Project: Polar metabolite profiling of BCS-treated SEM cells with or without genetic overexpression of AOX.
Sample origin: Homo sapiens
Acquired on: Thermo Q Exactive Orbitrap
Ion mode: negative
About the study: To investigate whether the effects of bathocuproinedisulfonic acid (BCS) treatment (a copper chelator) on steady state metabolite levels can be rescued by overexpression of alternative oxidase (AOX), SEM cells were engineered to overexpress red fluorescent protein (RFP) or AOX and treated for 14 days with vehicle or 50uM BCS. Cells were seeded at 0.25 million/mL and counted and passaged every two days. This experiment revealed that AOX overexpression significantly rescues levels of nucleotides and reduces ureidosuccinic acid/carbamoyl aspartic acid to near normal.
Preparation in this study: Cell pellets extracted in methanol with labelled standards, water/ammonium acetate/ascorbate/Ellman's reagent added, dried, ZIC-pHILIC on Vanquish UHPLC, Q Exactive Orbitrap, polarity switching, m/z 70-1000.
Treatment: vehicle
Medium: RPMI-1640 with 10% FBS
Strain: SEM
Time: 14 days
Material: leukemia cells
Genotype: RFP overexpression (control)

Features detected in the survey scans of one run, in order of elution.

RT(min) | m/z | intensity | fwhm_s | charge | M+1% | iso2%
8.88 | 348.062 | 3.1e5 | 4 | - | - | -
8.88 | 151.040 | 2.9e5 | 32 | - | - | -
8.88 | 341.073 | 2.8e5 | 6 | 1 | 16 | -
8.88 | 390.036 | 2.6e5 | 10 | - | - | -
8.88 | 233.030 | 2.2e5 | 30 | - | - | -
8.88 | 281.248 | 1.9e5 | 9 | 1 | 21 | -
8.88 | 389.033 | 1.8e5 | 4 | - | - | -
8.88 | 339.057 | 1.7e5 | 9 | - | - | -
8.88 | 361.022 | 1.5e5 | 4 | - | - | -
8.88 | 278.998 | 1.4e5 | 4 | - | - | -
8.88 | 389.053 | 1.3e5 | 4 | - | - | -
8.88 | 295.885 | 1.1e5 | 4 | - | - | -
8.88 | 261.149 | 1.1e5 | 30 | - | - | -
8.88 | 458.903 | 1.0e5 | 16 | - | - | -
8.88 | 327.034 | 9.4e4 | 4 | - | - | -
8.88 | 506.095 | 8.6e4 | 4 | - | - | -
8.88 | 453.015 | 8.4e4 | 4 | - | - | -
8.88 | 291.160 | 7.8e4 | 12 | - | - | -
8.88 | 338.016 | 7.8e4 | 4 | - | - | -
8.88 | 321.014 | 7.1e4 | 7 | - | - | -
8.88 | 234.158 | 6.5e4 | 4 | - | - | -
8.88 | 371.083 | 6.1e4 | 3 | - | - | -
8.88 | 433.027 | 6.1e4 | 4 | - | - | -
8.88 | 461.074 | 6.0e4 | 9 | - | - | -
8.88 | 289.029 | 5.4e4 | 3 | - | - | -
8.88 | 276.016 | 5.4e4 | 4 | - | - | -
8.90 | 391.033 | 8.9e5 | 11 | 1 | 14 | -
8.90 | 664.119 | 5.9e5 | 9 | 1 | 23 | 4
8.90 | 390.049 | 3.9e5 | 4 | - | - | -
8.90 | 392.052 | 3.5e5 | 6 | - | - | -
8.90 | 381.981 | 2.6e5 | 15 | 1 | 14 | -
8.90 | 347.043 | 1.3e5 | 4 | - | - | -
8.90 | 607.939 | 1.2e5 | 10 | - | - | -
8.90 | 377.042 | 8.7e4 | 6 | - | - | -
8.90 | 457.090 | 5.4e4 | 19 | - | - | -
8.91 | 365.036 | 1.2e6 | 6 | 1 | 19 | -
8.91 | 432.128 | 7.3e5 | 9 | 1 | 14 | 6
8.91 | 148.033 | 3.4e5 | 30 | - | - | -
8.91 | 76.970 | 3.2e5 | 32 | - | - | -
8.91 | 223.028 | 2.6e5 | 33 | - | - | -
8.91 | 265.056 | 2.3e5 | 13 | - | - | -
8.91 | 88.988 | 2.3e5 | 19 | - | - | -
8.91 | 551.069 | 1.9e5 | 4 | 1 | 10 | -
8.91 | 357.027 | 1.9e5 | 19 | - | - | -
8.91 | 409.008 | 1.9e5 | 4 | - | - | -
8.91 | 249.150 | 1.6e5 | 30 | - | - | -
8.91 | 372.031 | 1.6e5 | 4 | - | - | -
8.91 | 381.110 | 1.5e5 | 7 | - | - | -
8.91 | 615.184 | 1.4e5 | 7 | 1 | 20 | -
8.91 | 235.170 | 1.4e5 | 33 | - | - | -
8.91 | 343.042 | 1.3e5 | 9 | - | - | -
8.91 | 241.217 | 1.3e5 | 33 | - | - | -
8.91 | 269.248 | 1.2e5 | 10 | - | - | -
8.91 | 263.002 | 1.2e5 | 9 | - | - | -
8.91 | 369.004 | 1.1e5 | 6 | - | - | -
8.91 | 454.156 | 1.0e5 | 12 | - | - | -
8.91 | 366.067 | 9.3e4 | 4 | - | - | -
8.91 | 337.995 | 8.4e4 | 13 | - | - | -
8.93 | 557.143 | 8.4e4 | 9 | - | - | -
8.93 | 229.976 | 1.1e6 | 18 | - | - | -
8.93 | 376.041 | 6.2e5 | 6 | - | - | -
8.93 | 608.160 | 4.4e5 | 7 | - | - | -
8.93 | 227.202 | 3.8e5 | 32 | - | - | -
8.93 | 437.020 | 3.3e5 | 16 | 1 | 13 | -
8.93 | 369.056 | 3.2e5 | 7 | - | - | -
8.93 | 264.160 | 3.1e5 | 4 | - | - | -
8.93 | 408.006 | 2.6e5 | 4 | - | - | -
8.93 | 506.039 | 2.1e5 | 4 | - | - | -
8.93 | 305.051 | 1.9e5 | 7 | - | - | -
8.93 | 498.042 | 1.9e5 | 4 | - | - | -
8.95 | 353.993 | 7.1e5 | 10 | 1 | 13 | 5
8.95 | 271.004 | 5.8e5 | 11 | 1 | 4 | 40
8.95 | 358.996 | 8.3e4 | 9 | - | - | -
8.95 | 419.010 | 8.0e4 | 21 | - | - | -
8.96 | 220.179 | 5.6e5 | 4 | - | - | -
8.96 | 249.022 | 4.4e5 | 4 | - | - | -
8.96 | 239.060 | 3.3e5 | 4 | - | - | -
8.96 | 284.268 | 2.6e5 | 35 | - | - | -
8.98 | 489.069 | 1.1e5 | 13 | - | - | -
8.98 | 499.050 | 1.1e5 | 7 | - | - | -
8.98 | 143.108 | 1.2e6 | 37 | - | - | -
8.98 | 322.021 | 9.8e5 | 13 | 1 | 5 | -
8.98 | 409.043 | 9.5e5 | 4 | - | - | -
8.98 | 157.014 | 9.2e5 | 12 | - | - | -
8.98 | 426.937 | 7.4e5 | 3 | - | - | -
8.98 | 259.985 | 7.3e5 | 3 | - | - | -
8.98 | 260.993 | 5.6e5 | 3 | - | - | -
8.98 | 276.987 | 5.0e5 | 4 | - | - | -
8.98 | 347.043 | 4.7e5 | 4 | - | - | -
8.98 | 408.060 | 3.6e5 | 4 | - | - | -
8.98 | 407.065 | 3.0e5 | 4 | - | - | -
9.01 | 456.086 | 4.4e5 | 16 | - | - | -
9.03 | 572.997 | 1.4e5 | 4 | - | - | -
9.03 | 398.963 | 1.1e5 | 4 | - | - | -
9.03 | 274.000 | 6.1e4 | 12 | - | - | -
9.03 | 535.074 | 5.3e5 | 4 | - | - | -
9.03 | 372.031 | 3.9e5 | 4 | - | - | -
9.05 | 392.064 | 1.1e5 | 16 | - | - | -
9.06 | 397.964 | 6.8e5 | 7 | - | - | -
9.06 | 572.001 | 3.9e5 | 7 | - | - | -
9.08 | 394.017 | 8.8e4 | 29 | - | - | -
9.08 | 175.315 | 1.1e6 | 21 | - | - | -
9.08 | 73.029 | 7.8e5 | 29 | - | - | -
9.08 | 386.066 | 7.0e5 | 7 | - | - | -
9.08 | 501.217 | 3.9e5 | 4 | - | - | -
9.08 | 407.012 | 3.7e5 | 17 | - | - | -
9.10 | 452.981 | 7.6e4 | 9 | - | - | -
9.12 | 351.012 | 2.7e5 | 26 | 1 | 16 | -
9.12 | 532.063 | 7.6e4 | 16 | - | - | -
9.13 | 522.088 | 6.1e5 | 7 | 1 | 7 | -
9.13 | 272.089 | 5.3e5 | 46 | - | - | -
9.13 | 325.184 | 4.8e5 | 4 | - | - | -
9.13 | 256.236 | 4.5e5 | 4 | - | - | -
9.15 | 346.058 | 1.6e5 | 9 | - | - | -
9.15 | 386.113 | 7.9e4 | 35 | - | - | -
9.15 | 390.015 | 6.8e4 | 28 | - | - | -
9.15 | 362.036 | 5.7e4 | 9 | - | - | -
9.18 | 389.013 | 9.2e5 | 28 | - | - | -
9.18 | 88.012 | 8.8e5 | 16 | - | - | -
9.18 | 354.065 | 5.2e5 | 16 | - | - | -
9.18 | 350.049 | 5.2e5 | 10 | - | - | -
9.18 | 333.067 | 3.7e5 | 4 | - | - | -
9.20 | 152.989 | 1.2e6 | 111 | - | - | -
9.20 | 170.009 | 1.0e6 | 9 | - | - | -
9.20 | 571.053 | 3.5e5 | 18 | - | - | -
9.20 | 346.041 | 3.4e5 | 4 | - | - | -
9.22 | 351.116 | 1.0e5 | 13 | - | - | -
9.22 | 539.025 | 6.6e4 | 21 | - | - | -
9.23 | 549.057 | 7.9e5 | 24 | 1 | 44 | -
9.23 | 533.059 | 5.8e5 | 4 | - | - | -
9.23 | 397.964 | 5.0e5 | 4 | - | - | -
9.25 | 350.986 | 5.6e4 | 12 | - | - | -
9.25 | 117.008 | 5.3e5 | 7 | - | - | -
9.27 | 662.103 | 2.1e5 | 12 | 1 | 24 | -
9.27 | 540.053 | 1.2e5 | 12 | 1 | 20 | -
9.27 | 566.041 | 5.8e4 | 28 | - | - | -
9.28 | 393.013 | 1.1e6 | 11 | - | - | -
9.28 | 376.005 | 4.0e5 | 22 | - | - | -
9.30 | 157.014 | 9.6e5 | 15 | - | - | -
9.30 | 332.076 | 5.3e5 | 46 | - | - | -
9.32 | 377.005 | 5.6e4 | 29 | - | - | -
9.33 | 131.046 | 1.2e6 | 10 | - | - | -
9.33 | 234.991 | 5.2e5 | 10 | - | - | -
9.33 | 362.052 | 3.1e5 | 4 | - | - | -
9.34 | 358.996 | 8.5e4 | 7 | - | - | -
9.34 | 359.090 | 8.3e4 | 15 | - | - | -
9.34 | 563.986 | 7.3e4 | 13 | - | - | -
9.34 | 381.026 | 7.0e4 | 22 | - | - | -
9.35 | 565.037 | 4.3e5 | 22 | - | - | -
9.35 | 587.025 | 3.5e5 | 4 | - | - | -
9.35 | 249.149 | 2.8e5 | 4 | - | - | -
9.37 | 529.085 | 9.2e4 | 27 | 1 | 32 | -
9.37 | 534.079 | 5.9e4 | 12 | - | - | -
9.37 | 361.048 | 8.4e5 | 32 | - | - | -
9.37 | 227.201 | 4.2e5 | 8 | - | - | -
9.39 | 345.059 | 9.5e4 | 17 | - | - | -
9.39 | 542.064 | 6.1e4 | 38 | - | - | -
9.40 | 112.012 | 2.4e5 | 13 | - | - | -
9.40 | 321.047 | 2.3e5 | 18 | - | - | -
9.42 | 408.007 | 1.0e5 | 9 | - | - | -
9.42 | 557.059 | 7.7e4 | 18 | 1 | 31 | -
9.42 | 182.009 | 1.0e6 | 13 | - | - | -
9.42 | 257.981 | 7.8e5 | 3 | 1 | 18 | 21
9.42 | 170.009 | 6.7e5 | 18 | - | - | -
9.42 | 284.268 | 2.5e5 | 378 | - | - | -
9.42 | 398.002 | 2.3e5 | 8 | - | - | -
9.42 | 149.046 | 2.0e5 | 10 | - | - | -
9.42 | 95.014 | 2.0e5 | 7 | - | - | -
9.42 | 346.040 | 1.8e5 | 4 | - | - | -
9.42 | 339.959 | 1.8e5 | 11 | - | - | -
9.42 | 543.059 | 1.8e5 | 13 | - | - | -
9.42 | 397.964 | 1.4e5 | 8 | - | - | -
9.42 | 261.061 | 1.2e5 | 4 | - | - | -
9.42 | 572.000 | 1.1e5 | 4 | - | - | -
9.45 | 254.991 | 7.0e5 | 4 | 1 | 19 | -
9.45 | 392.052 | 6.6e5 | 13 | - | - | -
9.45 | 188.056 | 6.5e5 | 9 | - | - | -
9.45 | 277.056 | 5.2e5 | 30 | 1 | 19 | -
9.45 | 390.036 | 4.9e5 | 15 | - | - | -
9.45 | 407.012 | 4.5e5 | 8 | - | - | -
9.45 | 190.036 | 3.5e5 | 28 | - | - | -
9.45 | 682.132 | 2.6e5 | 6 | - | - | -
9.45 | 277.144 | 2.1e5 | 9 | - | - | -
9.45 | 233.030 | 1.8e5 | 3 | - | - | -
9.45 | 315.012 | 1.7e5 | 4 | - | - | -
9.45 | 339.057 | 1.7e5 | 18 | - | - | -
9.45 | 461.074 | 1.5e5 | 6 | - | - | -
9.45 | 487.200 | 1.5e5 | 36 | - | - | -
9.45 | 595.011 | 1.3e5 | 6 | - | - | -
9.45 | 407.064 | 1.2e5 | 12 | - | - | -
9.45 | 436.023 | 1.2e5 | 6 | - | - | -
9.45 | 515.089 | 9.9e4 | 4 | - | - | -
9.45 | 247.046 | 9.5e4 | 4 | - | - | -
9.45 | 276.987 | 7.9e4 | 6 | - | - | -
9.45 | 336.071 | 7.7e4 | 3 | - | - | -
9.45 | 399.078 | 7.1e4 | 12 | - | - | -
9.47 | 396.999 | 9.6e5 | 9 | - | - | -
9.47 | 309.019 | 9.4e5 | 9 | 1 | 12 | 2
9.47 | 353.009 | 1.4e5 | 8 | 1 | 9 | -
9.47 | 80.965 | 6.9e5 | 200 | - | - | -
9.47 | 218.031 | 4.5e5 | 19 | - | - | -
9.47 | 248.973 | 3.5e5 | 173 | - | - | -
9.47 | 278.998 | 2.6e5 | 14 | - | - | -
9.47 | 361.022 | 2.4e5 | 13 | - | - | -
9.47 | 127.999 | 2.4e5 | 7 | - | - | -
9.47 | 197.007 | 2.1e5 | 9 | - | - | -
9.47 | 389.034 | 1.9e5 | 8 | - | - | -
9.47 | 169.016 | 1.8e5 | 36 | - | - | -
9.47 | 116.983 | 1.6e5 | 9 | - | - | -
9.47 | 327.033 | 1.6e5 | 10 | 1 | 24 | -
9.47 | 453.015 | 1.2e5 | 11 | - | - | -
9.47 | 262.018 | 1.2e5 | 6 | - | - | -
9.47 | 405.029 | 1.0e5 | 3 | - | - | -
9.47 | 471.025 | 9.5e4 | 13 | 1 | 14 | -
9.47 | 275.092 | 7.6e4 | 36 | - | - | -
9.47 | 253.217 | 7.2e4 | 6 | - | - | -
9.47 | 370.060 | 7.1e4 | 12 | - | - | -
9.47 | 418.980 | 6.5e4 | 10 | - | - | -
9.47 | 243.161 | 6.1e4 | 4 | - | - | -
9.47 | 225.150 | 6.1e4 | 4 | - | - | -
9.50 | 121.029 | 8.8e5 | 51 | - | - | -
9.50 | 155.000 | 3.2e5 | 9 | - | - | -
9.50 | 408.060 | 2.9e5 | 12 | - | - | -
9.50 | 323.062 | 2.6e5 | 19 | 1 | 17 | -
9.50 | 208.986 | 2.1e5 | 19 | - | - | -
9.50 | 387.068 | 1.8e5 | 9 | 1 | 20 | -
9.50 | 390.048 | 1.7e5 | 16 | - | - | -
9.50 | 336.020 | 1.4e5 | 24 | - | - | -
9.50 | 265.020 | 1.0e5 | 9 | - | - | -
9.50 | 589.026 | 9.7e4 | 9 | 1 | 23 | -
9.50 | 425.038 | 7.3e4 | 10 | - | - | -
9.50 | 224.028 | 6.8e4 | 4 | - | - | -
9.50 | 295.885 | 6.4e4 | 10 | - | - | -
9.50 | 278.002 | 6.4e4 | 13 | - | - | -
9.50 | 255.123 | 5.7e4 | 3 | - | - | -
9.50 | 350.975 | 5.6e4 | 6 | - | - | -
9.52 | 213.981 | 5.7e5 | 36 | - | - | -
9.52 | 161.009 | 3.5e5 | 90 | - | - | -
9.52 | 293.176 | 3.3e5 | 497 | - | - | -
9.52 | 108.042 | 2.3e5 | 10 | - | - | -
9.52 | 143.035 | 1.4e5 | 27 | - | - | -
9.52 | 319.048 | 1.4e5 | 13 | - | - | -
9.52 | 377.042 | 1.3e5 | 15 | - | - | -
9.52 | 407.045 | 1.2e5 | 4 | - | - | -
9.52 | 410.047 | 9.6e4 | 11 | - | - | -
9.52 | 335.079 | 9.4e4 | 21 | - | - | -
9.52 | 228.997 | 9.1e4 | 6 | - | - | -
9.52 | 587.049 | 8.3e4 | 5 | - | - | -
9.52 | 133.087 | 8.2e4 | 19 | - | - | -
9.52 | 245.030 | 7.3e4 | 4 | - | - | -
9.52 | 298.047 | 6.9e4 | 18 | - | - | -
9.52 | 243.062 | 6.9e4 | 9 | - | - | -
9.52 | 337.012 | 6.9e4 | 33 | - | - | -
9.54 | 545.080 | 5.5e4 | 7 | - | - | -
9.55 | 185.155 | 2.0e5 | 12 | - | - | -
9.55 | 408.046 | 1.7e5 | 13 | - | - | -
9.55 | 349.059 | 1.1e5 | 8 | - | - | -
9.55 | 199.134 | 1.1e5 | 31 | - | - | -
9.55 | 245.039 | 6.0e4 | 9 | - | - | -
9.55 | 489.069 | 5.6e4 | 18 | - | - | -
9.57 | 119.035 | 5.0e5 | 52 | - | - | -
9.57 | 175.086 | 5.0e5 | 10 | - | - | -
9.57 | 104.035 | 4.8e5 | 12 | - | - | -
9.57 | 74.025 | 4.7e5 | 12 | - | - | -
9.57 | 146.051 | 4.2e5 | 9 | - | - | -
9.57 | 349.041 | 2.5e5 | 12 | - | - | -
9.57 | 127.999 | 2.1e5 | 6 | - | - | -
9.57 | 139.023 | 2.1e5 | 127 | - | - | -
9.57 | 535.026 | 2.0e5 | 22 | - | - | -
9.57 | 390.997 | 1.6e5 | 6 | - | - | -
9.57 | 347.043 | 1.6e5 | 14 | - | - | -
9.57 | 137.024 | 1.4e5 | 127 | - | - | -
9.57 | 116.035 | 1.2e5 | 158 | - | - | -
9.57 | 146.025 | 1.1e5 | 18 | - | - | -
9.57 | 258.985 | 1.0e5 | 4 | - | - | -
9.57 | 99.045 | 1.0e5 | 31 | - | - | -
9.57 | 409.099 | 9.3e4 | 13 | - | - | -
9.57 | 111.045 | 8.5e4 | 37 | - | - | -
9.57 | 297.244 | 8.2e4 | 4 | - | - | -
9.57 | 159.102 | 7.5e4 | 6 | - | - | -
9.57 | 112.999 | 7.4e4 | 9 | - | - | -
9.57 | 317.032 | 7.2e4 | 7 | - | - | -
9.57 | 177.040 | 7.1e4 | 7 | - | - | -
9.57 | 321.095 | 7.1e4 | 12 | - | - | -
9.57 | 145.062 | 7.0e4 | 12 | - | - | -
9.57 | 228.205 | 6.8e4 | 6 | - | - | -
9.57 | 164.035 | 6.3e4 | 9 | - | - | -
9.57 | 280.983 | 6.3e4 | 9 | - | - | -
9.57 | 236.105 | 6.3e4 | 7 | - | - | -
9.57 | 250.093 | 6.1e4 | 6 | - | - | -
9.59 | 344.061 | 4.3e5 | 10 | 1 | 16 | 7
9.59 | 383.084 | 7.5e4 | 5 | - | - | -
9.60 | 315.081 | 8.5e5 | 9 | 1 | 9 | 6
9.60 | 305.051 | 3.9e5 | 18 | - | - | -
9.60 | 147.043 | 2.8e5 | 10 | - | - | -
9.60 | 353.054 | 1.7e5 | 12 | - | - | -
9.60 | 124.023 | 1.4e5 | 77 | - | - | -
9.60 | 183.103 | 1.3e5 | 28 | - | - | -
9.60 | 380.047 | 1.2e5 | 10 | - | - | -
9.60 | 276.072 | 1.2e5 | 8 | - | - | -
9.60 | 425.003 | 1.1e5 | 6 | - | - | -
9.60 | 113.061 | 9.8e4 | 84 | - | - | -
9.60 | 389.053 | 8.3e4 | 4 | - | - | -
9.60 | 330.064 | 8.0e4 | 4 | - | - | -
9.60 | 366.042 | 7.7e4 | 7 | - | - | -
9.60 | 356.977 | 6.7e4 | 7 | - | - | -
9.60 | 357.134 | 6.5e4 | 4 | - | - | -
9.60 | 109.029 | 6.5e4 | 7 | - | - | -
9.60 | 423.039 | 6.4e4 | 10 | - | - | -
9.60 | 372.971 | 6.3e4 | 9 | - | - | -
9.60 | 443.014 | 6.3e4 | 4 | - | - | -
9.60 | 92.025 | 6.2e4 | 7 | - | - | -
9.60 | 319.078 | 6.0e4 | 9 | - | - | -
9.60 | 406.992 | 6.0e4 | 4 | - | - | -
9.60 | 84.009 | 5.9e4 | 7 | - | - | -
9.60 | 388.032 | 5.8e4 | 9 | - | - | -
9.60 | 258.062 | 5.6e4 | 7 | - | - | -
9.60 | 462.993 | 5.6e4 | 7 | - | - | -
9.62 | 390.080 | 2.3e5 | 9 | - | - | -
9.62 | 409.008 | 1.9e5 | 15 | - | - | -
9.62 | 168.028 | 7.2e5 | 10 | - | - | -
9.62 | 197.977 | 1.8e5 | 10 | - | - | -
9.62 | 366.068 | 1.8e5 | 15 | - | - | -
9.62 | 235.170 | 1.5e5 | 320 | 1 | 23 | -
9.62 | 232.082 | 1.3e5 | 9 | - | - | -
9.62 | 407.027 | 1.3e5 | 12 | - | - | -
9.62 | 315.069 | 1.1e5 | 7 | - | - | -
9.62 | 331.047 | 1.1e5 | 10 | - | - | -
9.62 | 362.993 | 1.0e5 | 12 | - | - | -
9.62 | 331.054 | 9.6e4 | 6 | - | - | -
9.62 | 148.994 | 9.2e4 | 21 | - | - | -
9.62 | 200.174 | 8.9e4 | 121 | - | - | -
9.62 | 412.063 | 8.3e4 | 7 | - | - | -
9.62 | 184.002 | 8.1e4 | 9 | - | - | -
9.62 | 338.073 | 7.7e4 | 9 | - | - | -
9.62 | 425.086 | 5.6e4 | 9 | - | - | -
9.65 | 150.002 | 1.4e5 | 168 | - | - | -
9.65 | 166.015 | 1.4e5 | 87 | - | - | -
9.65 | 163.061 | 1.2e5 | 170 | - | - | -
9.65 | 185.969 | 1.2e5 | 30 | - | - | -
9.65 | 337.063 | 8.5e4 | 9 | - | - | -
9.65 | 186.026 | 7.7e4 | 9 | - | - | -
9.65 | 224.028 | 6.7e4 | 4 | - | - | -
9.65 | 232.946 | 6.0e4 | 7 | - | - | -
9.65 | 690.173 | 5.8e4 | 6 | - | - | -
9.65 | 227.092 | 5.7e4 | 7 | - | - | -
9.65 | 378.065 | 5.4e4 | 6 | - | - | -
9.67 | 320.063 | 1.5e5 | 18 | 1 | 21 | -
9.67 | 294.083 | 9.3e4 | 14 | - | - | -
9.67 | 186.953 | 9.0e4 | 13 | - | - | -
9.67 | 505.143 | 8.3e4 | 6 | - | - | -
9.67 | 221.082 | 8.1e4 | 10 | - | - | -
9.67 | 112.040 | 6.8e4 | 10 | - | - | -
9.67 | 167.989 | 6.8e4 | 6 | - | - | -
9.67 | 350.975 | 6.7e4 | 4 | - | - | -
9.67 | 214.985 | 5.5e4 | 7 | - | - | -
9.69 | 435.078 | 5.4e5 | 16 | 1 | 22 | -
9.69 | 329.112 | 3.4e5 | 7 | 1 | 16 | -
9.69 | 350.073 | 2.4e5 | 7 | 1 | 7 | -
9.70 | 115.040 | 3.8e5 | 508 | - | - | -
9.70 | 534.122 | 3.2e5 | 6 | 1 | 28 | -
9.70 | 136.040 | 2.3e5 | 21 | - | - | -
9.70 | 185.118 | 1.9e5 | 37 | - | - | -
9.70 | 358.091 | 1.5e5 | 6 | - | - | -
9.70 | 275.013 | 1.2e5 | 20 | - | - | -
9.70 | 261.073 | 1.0e5 | 12 | - | - | -
9.70 | 159.030 | 5.7e4 | 10 | - | - | -
9.72 | 130.051 | 5.6e5 | 12 | - | - | -
9.72 | 154.027 | 3.5e5 | 13 | - | - | -
9.72 | 174.964 | 1.9e5 | 25 | - | - | -
9.72 | 550.117 | 1.5e5 | 15 | - | - | -
9.72 | 688.214 | 7.5e4 | 6 | - | - | -
9.72 | 163.113 | 6.7e4 | 25 | - | - | -
9.72 | 245.039 | 5.7e4 | 9 | - | - | -
9.75 | 71.014 | 3.2e5 | 7 | - | - | -
9.75 | 114.020 | 2.2e5 | 19 | - | - | -
9.75 | 156.030 | 1.2e5 | 12 | - | - | -
9.75 | 337.094 | 8.5e4 | 9 | - | - | -
9.75 | 93.019 | 6.5e4 | 21 | - | - | -
9.75 | 173.046 | 6.0e4 | 12 | - | - | -
9.75 | 299.043 | 5.8e4 | 37 | - | - | -
9.75 | 133.014 | 5.5e4 | 7 | - | - | -
9.75 | 351.093 | 5.5e4 | 9 | - | - | -
9.77 | 303.045 | 6.1e4 | 12 | - | - | -
9.77 | 168.043 | 1.2e6 | 13 | - | - | -
9.77 | 78.959 | 8.2e5 | 7 | - | - | -
9.77 | 122.985 | 4.9e5 | 13 | - | - | -
9.77 | 280.035 | 4.4e5 | 8 | 1 | 7 | -
9.77 | 157.087 | 3.0e5 | 503 | - | - | -
9.77 | 242.080 | 2.9e5 | 11 | - | - | -
9.77 | 134.047 | 2.7e5 | 15 | - | - | -
9.77 | 228.064 | 1.8e5 | 11 | - | - | -
9.77 | 98.025 | 1.7e5 | 170 | - | - | -
9.77 | 157.051 | 1.6e5 | 159 | - | - | -
9.77 | 88.040 | 1.5e5 | 15 | - | - | -
9.77 | 548.190 | 1.2e5 | 6 | 1 | 9 | -
9.77 | 130.014 | 1.1e5 | 45 | - | - | -
9.77 | 152.035 | 1.1e5 | 12 | - | - | -
9.77 | 229.959 | 1.0e5 | 25 | - | - | -
9.77 | 96.009 | 9.4e4 | 21 | - | - | -
